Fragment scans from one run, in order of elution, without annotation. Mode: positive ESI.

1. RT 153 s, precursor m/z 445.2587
121.0651;126 133.0821;258 145.0834;208 177.1124;400 211.0736;117 239.1476;115 248.1519;118 251.1545;129 265.1428;494 282.0543;129 357.2053;144 364.7228;119 401.2601;113 445.2637;999

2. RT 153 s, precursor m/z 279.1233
118.0650;88 163.0292;100 189.0772;182 190.0879;109 193.9461;85 194.9023;106 202.9515;117 204.0770;146 205.0382;100 226.0938;251 232.1289;89 237.0613;150 263.9230;87 279.1260;999

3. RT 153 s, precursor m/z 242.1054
152.0737;111 167.0614;250 176.0290;33 185.0169;223 198.0920;194 221.0735;99 240.1613;159 242.1081;999

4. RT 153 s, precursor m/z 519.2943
145.0843;211 170.0562;163 181.0414;160 210.9357;170 265.8930;203 317.0027;169 335.6990;202 399.0073;207 412.0357;194 462.6880;198 469.1852;169 498.5054;262 507.4977;576 519.3010;999

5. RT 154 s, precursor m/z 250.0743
87.0427;230 107.0472;574 115.0458;302 133.0467;224 170.9955;315 172.0537;263 172.1200;292 177.0090;360 184.0374;259 193.0578;999 219.0115;444 223.0609;201 234.9512;230 237.0211;370

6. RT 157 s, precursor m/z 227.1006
126.9705;18 145.0163;30 161.0652;55 163.0295;22 174.0678;16 175.0986;29 183.0749;75 196.0803;24 205.0929;180 206.0857;33 207.0487;12 209.1592;18 215.0576;18 227.1028;999

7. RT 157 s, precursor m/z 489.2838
89.0605;176 133.0855;203 151.0949;97 177.1111;77 178.1155;82 190.1132;73 221.1472;121 223.0191;79 372.2330;93 398.0825;77 445.2574;91 453.2721;85 461.2340;81 489.2911;999

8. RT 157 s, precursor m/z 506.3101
133.0839;119 239.1523;65 283.1764;77 344.0819;66 348.8553;67 350.0681;75 366.1687;76 388.9076;74 389.9456;100 437.2421;93 485.9653;73 489.2900;999 490.3006;392 491.3002;74

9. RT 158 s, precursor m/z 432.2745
135.0881;248 202.1058;209 287.0822;236 327.0728;190 331.0274;199 335.9551;248 368.9343;258 369.8834;226 372.8355;190 395.2597;197 413.2152;216 415.2597;668 416.2521;450 432.2749;999

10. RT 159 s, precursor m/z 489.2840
89.0629;265 133.0849;304 139.1130;251 177.1112;282 195.0298;241 305.0885;205 314.9171;222 346.8923;309 356.0900;188 445.2737;203 466.1218;198 473.2585;186 480.8574;215 489.2881;999

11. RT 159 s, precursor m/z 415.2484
140.0709;269 286.1029;318 300.9631;183 318.1850;183 318.9053;291 327.1999;646 332.8524;277 359.8748;312 369.2660;229 370.9052;237 372.1948;240 373.8264;186 399.2198;999 405.9333;186

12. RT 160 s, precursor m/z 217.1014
194.9774;27 198.9983;111 217.1051;999

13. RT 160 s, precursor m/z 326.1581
89.0598;363 101.0759;433 119.0459;330 151.1575;283 175.0389;826 177.1126;350 209.0287;320 224.0643;326 224.8965;290 230.9299;283 243.8534;340 249.0618;326 292.1480;290 326.1616;999

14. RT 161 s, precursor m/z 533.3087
133.0849;999 177.1108;696 189.1087;322 189.1329;208 195.1220;249 207.1162;168 251.1472;175 283.1747;479 320.1925;185 383.2372;223 459.2803;502 471.1729;188 474.3238;198 497.2298;321

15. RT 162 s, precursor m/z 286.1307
108.0483;384 130.0139;467 133.0878;497 156.0128;999 158.0097;380 167.1458;445 168.0613;375 189.0412;318 189.0763;598 207.8910;532 241.9355;711 245.0681;371 264.1166;986 281.0762;388

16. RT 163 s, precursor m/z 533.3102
131.0709;308 177.1179;281 277.1718;407 284.1761;253 314.8367;303 339.2018;259 355.2133;272 409.2760;267 426.0500;317 432.4924;231 483.0233;317 506.2931;283 516.5008;267 533.3148;999

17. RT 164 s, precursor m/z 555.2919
181.0847;43 229.0522;40 268.0628;47 283.0231;38 325.1735;40 337.1093;64 358.9262;37 361.9384;46 440.8802;58 486.0598;49 540.9908;52 552.6852;43 553.3241;39 555.2964;999

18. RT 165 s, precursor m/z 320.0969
170.9773;275 174.9684;224 187.0296;232 218.0723;278 234.0576;227 241.9325;227 257.0274;244 288.9690;236 297.1238;517 298.0770;256 301.0529;290 303.1685;227 308.9693;220 320.1015;999

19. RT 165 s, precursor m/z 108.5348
87.0041;343 96.0094;279 98.5116;999

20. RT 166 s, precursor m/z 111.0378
74.9760;323 88.0217;999 91.9559;80 99.0147;699 99.9170;102 105.0132;513

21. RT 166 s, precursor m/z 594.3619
87.0470;35 102.0587;28 133.0844;121 145.0870;49 177.1118;89 239.1434;60 364.9975;44 437.2424;42 525.2841;82 526.2926;30 557.9037;33 577.3413;793 578.3428;207 594.3689;999

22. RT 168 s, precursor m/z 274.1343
89.0572;19 115.0747;153 129.0509;216 176.0805;166 219.0809;162 221.0385;113 233.0738;89 250.2378;27 257.2460;26 257.9653;198 263.1152;79 272.1297;168 274.1365;999

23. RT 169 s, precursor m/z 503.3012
95.0844;259 133.0849;999 185.0998;225 246.8906;291 265.1604;222 283.1570;250 327.2003;285 334.8578;239 340.1172;271 389.9896;242 429.8603;245 448.3948;262 495.1476;233 503.3000;579

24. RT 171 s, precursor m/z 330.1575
149.0612;135 176.0681;182 233.0991;132 237.0935;275 260.9161;150 267.1549;143 281.8921;150 286.1342;171 287.1384;135 290.9222;159 305.1417;139 308.1505;327 322.1743;140 330.1595;999

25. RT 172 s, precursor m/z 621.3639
133.0850;855 268.9822;334 309.9562;381 383.8110;377 411.8501;541 457.8804;351 459.9039;351 473.1453;354 540.0020;615 555.3987;354 562.9878;331 566.9159;491 570.9252;341 619.1920;999

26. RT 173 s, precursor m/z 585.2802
182.9918;29 241.0526;34 267.1523;35 302.1786;34 309.0618;38 344.1017;45 369.1629;34 396.8276;29 446.9621;34 461.0650;39 465.0814;30 481.5577;50 544.1732;39 585.2886;999

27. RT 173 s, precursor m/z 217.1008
105.0319;120 140.9045;68 156.9645;98 157.0845;66 179.0043;96 180.9447;63 191.1458;86 200.0007;33 200.9884;45 217.1040;999

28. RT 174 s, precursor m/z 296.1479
98.0303;165 168.9828;119 200.0379;54 219.0768;65 242.0773;18 251.0717;108 257.0887;143 263.1017;102 274.1255;89 296.1485;999

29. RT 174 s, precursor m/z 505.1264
163.0747;755 237.0698;975 254.8721;901 262.1632;829 313.3836;731 363.6728;764 370.8941;999 399.8546;748 404.9951;674 412.2050;918 430.8429;715 435.0056;658 464.2426;690 466.9603;748

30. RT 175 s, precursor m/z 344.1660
95.0849;43 114.0563;28 208.1338;26 254.1381;999 255.1384;112 326.1588;67 344.1688;290

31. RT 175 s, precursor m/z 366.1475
133.1034;304 164.0717;390 180.0968;346 181.0908;245 203.0856;280 276.1207;999 294.1339;480 303.8528;252 307.1351;294 321.1248;276 328.1083;283 336.6609;494 339.0867;301 350.0179;276

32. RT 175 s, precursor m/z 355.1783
174.0715;795 189.1073;661 219.1360;543 237.8750;535 245.0660;645 272.8934;535 285.1100;558 294.9911;983 295.0701;857 309.9181;598 311.1219;653 321.1668;818 344.1971;692 353.1747;999

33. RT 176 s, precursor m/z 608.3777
89.0595;64 133.0855;149 134.0904;29 175.0962;16 177.1123;69 178.1109;16 221.1368;34 327.1978;20 459.2733;21 591.3578;387 592.3582;81 593.3665;26 606.3620;10 608.3843;999

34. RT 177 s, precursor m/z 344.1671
115.0717;61 123.0793;152 181.0473;90 183.0955;65 202.1017;81 249.0043;91 251.0762;51 254.1387;999 255.1424;125 265.1603;71 275.9955;54 292.0104;70 326.1469;56 344.1648;233

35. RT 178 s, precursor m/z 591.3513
89.0587;105 131.0694;51 133.0852;363 177.1130;301 221.1356;82 283.1746;43 309.1922;36 315.6636;31 327.1990;70 353.2089;43 415.2487;44 503.3003;80 547.3400;51 591.3563;999

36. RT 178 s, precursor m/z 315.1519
89.0585;834 133.0823;951 149.0551;417 166.0876;372 177.1129;813 188.0967;393 189.0425;389 196.0813;651 207.0510;462 233.0680;999 240.1077;686 271.1287;538 283.1706;379 294.1536;520

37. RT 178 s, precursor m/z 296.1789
87.0412;321 89.0625;580 107.0680;382 133.0883;999 137.0960;148 147.0607;213 177.1109;303 181.0451;252 201.9299;267 221.1322;76 223.8217;534 251.1028;209 261.0369;209 283.1759;159

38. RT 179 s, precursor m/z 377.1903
101.0534;424 194.1120;459 213.0383;363 217.1047;474 272.1807;383 272.8831;348 276.9564;444 279.8598;409 283.1779;378 343.1645;474 350.1823;348 361.2355;585 369.0955;363 374.6915;999

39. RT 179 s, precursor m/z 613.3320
87.0461;732 219.0976;673 366.1418;732 401.1178;621 410.9795;999 417.1552;777 475.9292;629 488.0020;643 498.8218;954 500.9591;673 569.7203;851 577.5887;806 590.5019;873 610.1935;740

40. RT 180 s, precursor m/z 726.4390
131.0720;345 133.0893;464 205.0951;563 371.9450;405 395.3050;420 415.1496;305 500.7768;270 507.2628;365 542.2878;325 636.8574;380 639.3912;432 639.6041;313 667.6573;286 709.4209;999

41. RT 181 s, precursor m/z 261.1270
116.9866;45 143.1063;66 151.0429;62 168.0018;40 189.1100;30 220.9060;19 225.0634;50 227.1286;160 227.1606;35 245.1102;38 245.1416;154 256.0412;30 261.1291;999

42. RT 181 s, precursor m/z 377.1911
95.0807;132 120.0800;169 139.0483;112 160.9881;119 203.0685;180 263.0746;177 308.9032;134 309.0175;144 319.0401;115 341.1888;134 348.8679;180 349.8621;140 375.1833;115 377.1927;999

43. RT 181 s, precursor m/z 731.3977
109.0643;118 317.0631;139 322.9352;89 409.0056;187 459.8144;118 484.8106;118 553.0179;114 563.1914;113 563.2405;105 604.1966;92 606.6966;211 641.2114;120 712.6849;133 731.4066;999

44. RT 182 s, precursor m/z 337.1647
89.0611;92 90.0655;55 133.0838;77 189.0407;47 207.0653;48 210.1129;70 233.0697;109 251.0775;51 272.9911;47 277.0948;64 283.1669;48 297.0992;62 315.1598;93 337.1674;999

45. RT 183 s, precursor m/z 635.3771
89.0577;68 107.0693;52 133.0883;220 177.1123;394 201.1065;48 221.1418;73 239.1439;105 265.1638;112 361.3654;45 424.4953;59 473.8004;46 513.2300;43 520.9587;60 635.3845;999

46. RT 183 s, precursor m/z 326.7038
89.0555;657 124.0795;535 166.0889;506 167.0716;497 175.0934;638 177.1110;999 204.0651;563 231.0729;718 244.0877;530 265.0674;506 267.0778;492 285.2700;539 306.0952;628 311.0490;689

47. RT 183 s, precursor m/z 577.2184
117.0551;49 261.1535;59 307.8623;56 316.8706;44 347.1170;53 373.2304;47 374.8211;39 421.3086;48 421.8748;40 460.9701;37 502.8141;71 528.0068;42 541.7345;38 577.2264;999

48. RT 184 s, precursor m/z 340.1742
91.0568;230 101.0613;425 135.0766;305 156.0750;227 259.0717;273 275.0636;177 292.9173;429 308.9158;287 324.1488;358 329.1056;436 332.8490;241 332.9029;213 338.2371;181 340.1781;999

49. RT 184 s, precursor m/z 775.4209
157.0829;105 175.0722;107 181.0454;106 283.0956;101 366.0336;87 376.3562;125 393.1744;87 415.1111;88 554.8607;115 558.1579;94 599.9329;129 603.2123;105 757.3608;91 775.4272;999

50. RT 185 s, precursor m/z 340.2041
89.0594;888 90.0647;78 131.0684;37 133.0852;999 134.0884;63 146.0963;37 155.0991;138 177.1120;555 219.1213;42 221.1391;152 239.1452;42 265.1609;60 283.1735;135 327.2039;60

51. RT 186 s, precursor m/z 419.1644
89.0613;291 167.0686;450 177.1144;333 205.0832;330 217.0859;227 315.0825;537 330.1113;766 351.1212;250 368.1267;224 383.1481;654 384.1502;598 396.1959;301 401.1591;999 402.1566;273

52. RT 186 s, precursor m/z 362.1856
89.0595;84 133.0838;37 166.0867;28 177.1136;40 178.1114;28 245.0662;23 263.0727;21 278.0945;24 284.1808;22 338.1704;21 359.6794;33 360.1836;89 360.6834;29 362.1897;999

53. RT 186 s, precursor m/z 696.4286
87.0448;26 89.0620;26 133.0852;162 133.1251;18 134.0820;16 177.1116;63 265.1438;18 410.1612;16 496.0617;17 551.1669;19 679.4101;227 680.4111;113 681.4122;30 696.4380;999

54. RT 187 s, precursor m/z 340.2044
89.0584;469 89.0806;108 90.0636;101 124.0780;115 133.0847;999 134.0845;95 155.0965;215 177.1105;566 178.1122;112 221.1380;144 243.1585;140 283.1743;177 311.1867;120 328.2059;88

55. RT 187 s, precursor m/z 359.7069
133.0843;631 173.0743;352 177.1085;999 189.0431;468 218.1090;465 232.1325;391 240.1089;666 251.0775;375 254.1566;461 262.1203;714 304.9013;407 328.9218;426 337.8952;343 351.2040;849

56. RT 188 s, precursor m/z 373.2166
89.0605;641 95.0435;136 133.0848;999 135.1142;223 175.1470;195 177.1030;140 178.1177;166 188.1105;130 193.1594;368 211.1674;763 212.1693;316 232.1287;136 319.2020;155 362.7234;128

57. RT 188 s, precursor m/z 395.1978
177.1278;131 245.0547;99 253.0602;100 318.9214;166 353.1028;97 370.6880;179 374.8918;115 379.9155;122 385.2008;103 392.6760;104 392.7495;200 393.2114;145 393.2799;99 395.1997;999

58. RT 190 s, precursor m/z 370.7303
89.0593;852 133.0847;999 144.0795;129 155.0983;100 166.0879;86 177.1125;826 188.1068;94 221.1373;287 222.1428;92 239.1505;113 283.1783;99 327.1954;138 353.2158;74 362.2194;185

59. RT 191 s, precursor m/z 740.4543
91.0635;793 133.0809;732 160.9860;702 177.1213;923 196.1183;763 327.2085;534 350.8586;565 483.2631;740 493.1994;603 518.2673;740 589.0275;649 621.9291;732 636.0417;580 723.4441;999

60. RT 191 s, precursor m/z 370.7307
89.0619;376 133.0815;678 143.1066;449 177.1107;999 221.1387;600 232.1356;486 235.0470;399 236.0751;403 248.1679;422 259.0065;412 269.0710;371 309.9574;596 320.8864;513 338.0995;490

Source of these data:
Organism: Homo sapiens
Mass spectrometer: maXis
Material: facial skin swab
Method: C18 reverse phase, ESI positive, maXis
Clinical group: healthy
Extract: ethanol-water 1:1
Study: Shiseido skin samples
Repository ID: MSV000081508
